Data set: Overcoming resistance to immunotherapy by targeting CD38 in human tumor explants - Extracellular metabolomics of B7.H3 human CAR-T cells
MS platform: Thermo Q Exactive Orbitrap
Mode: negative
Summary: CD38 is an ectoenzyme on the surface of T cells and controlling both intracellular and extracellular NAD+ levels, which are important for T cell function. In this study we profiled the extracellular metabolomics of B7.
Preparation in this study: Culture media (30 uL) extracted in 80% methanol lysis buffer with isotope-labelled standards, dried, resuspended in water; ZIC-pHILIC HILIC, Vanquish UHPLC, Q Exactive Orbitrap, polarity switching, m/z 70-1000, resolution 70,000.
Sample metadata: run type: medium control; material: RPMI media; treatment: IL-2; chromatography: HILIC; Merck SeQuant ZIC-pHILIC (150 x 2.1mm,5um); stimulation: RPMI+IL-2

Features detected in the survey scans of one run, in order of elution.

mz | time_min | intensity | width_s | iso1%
337.088 | 9.37 | 7.1e5 | 8 | -
372.971 | 9.37 | 4.1e5 | 10 | -
203.067 | 9.37 | 3.9e5 | 15 | -
229.044 | 9.37 | 3.0e5 | 9 | -
455.084 | 9.37 | 2.8e5 | 25 | -
168.015 | 9.37 | 2.2e5 | 9 | -
236.987 | 9.37 | 2.2e5 | 9 | -
257.077 | 9.39 | 5.9e5 | 7 | -
467.147 | 9.39 | 5.1e5 | 7 | -
315.071 | 9.39 | 4.2e5 | 6 | -
259.056 | 9.39 | 2.9e5 | 10 | -
342.068 | 9.39 | 2.4e5 | 8 | -
319.047 | 9.41 | 9.4e5 | 11 | -
343.076 | 9.41 | 9.3e5 | 9 | -
329.032 | 9.41 | 8.5e5 | 9 | -
300.039 | 9.41 | 8.3e5 | 9 | -
348.062 | 9.41 | 7.1e5 | 11 | -
208.985 | 9.41 | 5.9e5 | 9 | -
111.020 | 9.41 | 5.6e5 | 11 | -
108.045 | 9.41 | 5.3e5 | 70 | -
345.026 | 9.41 | 5.1e5 | 11 | -
275.021 | 9.41 | 2.2e5 | 23 | -
226.996 | 9.43 | 2.1e6 | 15 | 8
383.046 | 9.43 | 9.7e5 | 22 | 17
305.062 | 9.43 | 6.7e5 | 8 | -
374.053 | 9.43 | 6.6e5 | 10 | -
123.902 | 9.43 | 4.7e5 | 28 | -
189.004 | 9.43 | 4.3e5 | 13 | -
175.050 | 9.43 | 3.9e5 | 9 | -
344.043 | 9.43 | 3.5e5 | 10 | -
453.132 | 9.43 | 3.1e5 | 8 | -
278.042 | 9.43 | 3.1e5 | 8 | -
391.051 | 9.43 | 3.0e5 | 11 | -
318.050 | 9.43 | 2.8e5 | 8 | -
373.057 | 9.43 | 2.4e5 | 11 | -
328.035 | 9.43 | 2.4e5 | 9 | -
171.026 | 9.43 | 1.9e5 | 10 | -
285.081 | 9.45 | 1.5e6 | 10 | -
346.046 | 9.45 | 9.5e5 | 8 | -
309.046 | 9.45 | 8.5e5 | 21 | -
95.025 | 9.45 | 8.5e5 | 10 | -
356.975 | 9.45 | 8.1e5 | 17 | -
278.051 | 9.45 | 6.6e5 | 13 | -
222.043 | 9.45 | 6.3e5 | 10 | -
323.073 | 9.45 | 6.0e5 | 8 | -
333.027 | 9.45 | 5.9e5 | 29 | -
365.036 | 9.45 | 5.2e5 | 11 | -
325.041 | 9.45 | 4.8e5 | 13 | -
366.067 | 9.45 | 4.7e5 | 17 | -
322.021 | 9.45 | 4.1e5 | 8 | -
437.019 | 9.45 | 3.9e5 | 8 | -
321.013 | 9.45 | 3.9e5 | 5 | -
355.051 | 9.45 | 3.7e5 | 18 | -
200.024 | 9.45 | 3.0e5 | 10 | -
188.020 | 9.45 | 3.0e5 | 11 | -
305.032 | 9.45 | 3.0e5 | 31 | -
442.120 | 9.45 | 2.8e5 | 7 | -
254.015 | 9.45 | 2.8e5 | 13 | -
429.048 | 9.45 | 2.6e5 | 9 | -
150.056 | 9.45 | 2.5e5 | 15 | -
334.046 | 9.45 | 2.2e5 | 10 | -
301.055 | 9.45 | 2.2e5 | 11 | -
350.048 | 9.45 | 2.1e5 | 9 | -
154.998 | 9.45 | 2.0e5 | 29 | -
153.028 | 9.47 | 2.0e6 | 10 | -
201.021 | 9.47 | 1.4e6 | 10 | -
335.042 | 9.47 | 1.0e6 | 10 | -
132.043 | 9.47 | 6.6e5 | 10 | -
357.026 | 9.47 | 6.2e5 | 10 | -
372.031 | 9.47 | 5.7e5 | 7 | -
307.030 | 9.47 | 3.5e5 | 13 | -
169.002 | 9.47 | 3.4e5 | 6 | -
377.053 | 9.47 | 3.1e5 | 15 | -
341.072 | 9.47 | 2.8e5 | 14 | -
255.113 | 9.47 | 2.6e5 | 16 | -
303.052 | 9.47 | 2.6e5 | 11 | -
96.009 | 9.47 | 2.3e5 | 28 | -
344.031 | 9.47 | 2.1e5 | 6 | -
329.060 | 9.49 | 1.3e6 | 9 | 18
373.039 | 9.49 | 1.3e6 | 8 | -
452.095 | 9.49 | 1.2e6 | 13 | -
309.080 | 9.49 | 8.0e5 | 22 | -
253.002 | 9.49 | 5.7e5 | 21 | -
327.056 | 9.49 | 2.4e5 | 12 | -
527.073 | 9.49 | 2.1e5 | 6 | -
175.035 | 9.50 | 8.8e5 | 15 | -
278.002 | 9.50 | 6.7e5 | 10 | -
175.012 | 9.50 | 5.0e5 | 10 | -
197.006 | 9.50 | 4.6e5 | 9 | -
328.052 | 9.50 | 2.8e5 | 12 | -
355.979 | 9.50 | 2.6e5 | 16 | -
866.858 | 9.52 | 8.5e5 | 17 | 27
346.137 | 9.52 | 3.8e5 | 9 | -
123.056 | 9.52 | 2.7e5 | 65 | -
867.359 | 9.54 | 4.2e5 | 21 | 54
234.991 | 9.54 | 2.5e5 | 18 | -
578.236 | 9.54 | 2.2e5 | 10 | -
188.056 | 9.54 | 2.1e5 | 15 | -
411.077 | 9.54 | 2.0e5 | 13 | -
337.077 | 9.56 | 5.4e5 | 9 | -
349.041 | 9.58 | 8.3e5 | 17 | -
166.054 | 9.58 | 8.3e5 | 90 | -
432.673 | 9.58 | 4.5e5 | 17 | 49
369.056 | 9.58 | 4.2e5 | 20 | -
336.057 | 9.58 | 2.1e5 | 17 | -
148.043 | 9.58 | 2.0e5 | 31 | -
866.356 | 9.60 | 1.1e6 | 18 | -
577.233 | 9.60 | 5.7e5 | 22 | -
432.923 | 9.60 | 4.5e5 | 14 | -
151.025 | 9.60 | 2.4e5 | 37 | -
243.062 | 9.62 | 3.7e5 | 13 | -
201.099 | 9.62 | 3.3e5 | 10 | -
247.081 | 9.62 | 2.4e5 | 9 | -
385.062 | 9.64 | 2.9e5 | 14 | -
265.082 | 9.66 | 1.8e6 | 12 | -
324.093 | 9.66 | 1.1e6 | 12 | -
261.072 | 9.66 | 9.3e5 | 16 | 12
100.985 | 9.66 | 8.4e5 | 62 | -
577.567 | 9.66 | 5.2e5 | 17 | 65
177.040 | 9.68 | 4.5e5 | 12 | -
258.070 | 9.68 | 4.3e5 | 7 | -
258.920 | 9.68 | 4.0e5 | 49 | -
349.077 | 9.68 | 3.8e5 | 18 | -
251.040 | 9.70 | 7.2e5 | 23 | -
257.033 | 9.70 | 6.3e5 | 9 | -
364.057 | 9.70 | 4.7e5 | 16 | -
332.975 | 9.70 | 4.1e5 | 12 | -
291.072 | 9.70 | 3.9e5 | 14 | -
279.035 | 9.70 | 3.8e5 | 10 | -
351.037 | 9.70 | 2.4e5 | 17 | -
338.044 | 9.70 | 2.0e5 | 29 | -
296.062 | 9.70 | 2.0e5 | 7 | -
231.059 | 9.72 | 1.6e6 | 7 | 9
175.061 | 9.72 | 5.8e5 | 10 | -
253.041 | 9.72 | 3.3e5 | 7 | -
272.086 | 9.72 | 3.0e5 | 8 | -
288.053 | 9.72 | 2.6e5 | 9 | -
318.044 | 9.72 | 2.4e5 | 10 | -
343.030 | 9.72 | 2.3e5 | 22 | -
222.991 | 9.72 | 2.3e5 | 14 | -
219.051 | 9.74 | 2.2e6 | 12 | 10
365.053 | 9.74 | 1.8e6 | 16 | 13
201.040 | 9.74 | 1.1e6 | 20 | 10
284.098 | 9.74 | 9.2e5 | 7 | -
193.035 | 9.74 | 8.7e5 | 17 | -
278.000 | 9.74 | 8.4e5 | 8 | -
243.014 | 9.74 | 8.3e5 | 10 | -
236.987 | 9.74 | 7.1e5 | 15 | -
220.028 | 9.74 | 6.5e5 | 13 | -
141.019 | 9.74 | 5.9e5 | 30 | -
285.986 | 9.74 | 5.8e5 | 10 | -
245.046 | 9.74 | 4.7e5 | 10 | -
208.009 | 9.74 | 4.7e5 | 9 | -
257.030 | 9.74 | 4.6e5 | 14 | -
248.041 | 9.74 | 4.5e5 | 9 | -
194.905 | 9.74 | 3.9e5 | 24 | -
159.041 | 9.74 | 3.9e5 | 22 | -
144.027 | 9.74 | 3.8e5 | 9 | -
216.051 | 9.74 | 3.5e5 | 14 | -
77.028 | 9.74 | 3.2e5 | 12 | -
204.051 | 9.74 | 2.9e5 | 9 | -
303.996 | 9.74 | 2.8e5 | 8 | -
289.067 | 9.74 | 2.6e5 | 14 | -
183.029 | 9.74 | 2.4e5 | 16 | -
292.084 | 9.74 | 2.3e5 | 8 | -
262.056 | 9.74 | 2.3e5 | 20 | -
169.014 | 9.74 | 2.2e5 | 43 | -
284.989 | 9.74 | 2.1e5 | 8 | -
160.025 | 9.76 | 2.1e6 | 35 | 7
246.042 | 9.76 | 1.9e6 | 10 | -
203.019 | 9.76 | 1.1e6 | 14 | -
108.042 | 9.76 | 9.6e5 | 10 | -
217.063 | 9.76 | 7.6e5 | 7 | -
314.965 | 9.76 | 6.7e5 | 17 | -
159.030 | 9.76 | 6.6e5 | 18 | -
382.100 | 9.76 | 5.6e5 | 9 | -
364.985 | 9.76 | 4.8e5 | 22 | -
266.998 | 9.76 | 4.2e5 | 15 | -
234.061 | 9.76 | 3.3e5 | 12 | -
185.009 | 9.76 | 2.9e5 | 15 | -
303.051 | 9.76 | 2.7e5 | 9 | -
291.035 | 9.76 | 2.3e5 | 47 | -
233.030 | 9.76 | 2.1e5 | 28 | -
275.056 | 9.76 | 2.0e5 | 9 | -
216.067 | 9.76 | 2.0e5 | 7 | -
304.048 | 9.77 | 1.2e6 | 9 | -
273.070 | 9.77 | 9.0e5 | 7 | -
276.053 | 9.77 | 7.7e5 | 9 | -
215.019 | 9.77 | 6.0e5 | 21 | -
344.975 | 9.77 | 5.0e5 | 15 | -
153.019 | 9.77 | 4.5e5 | 21 | -
146.038 | 9.77 | 4.3e5 | 9 | -
295.052 | 9.77 | 3.5e5 | 6 | -
200.056 | 9.77 | 3.0e5 | 14 | -
405.067 | 9.77 | 2.5e5 | 23 | -
72.009 | 9.77 | 2.4e5 | 12 | -
264.053 | 9.77 | 2.1e5 | 8 | -
362.986 | 9.77 | 2.1e5 | 17 | -
126.019 | 9.77 | 2.0e5 | 57 | -
305.051 | 9.79 | 1.6e6 | 22 | 13
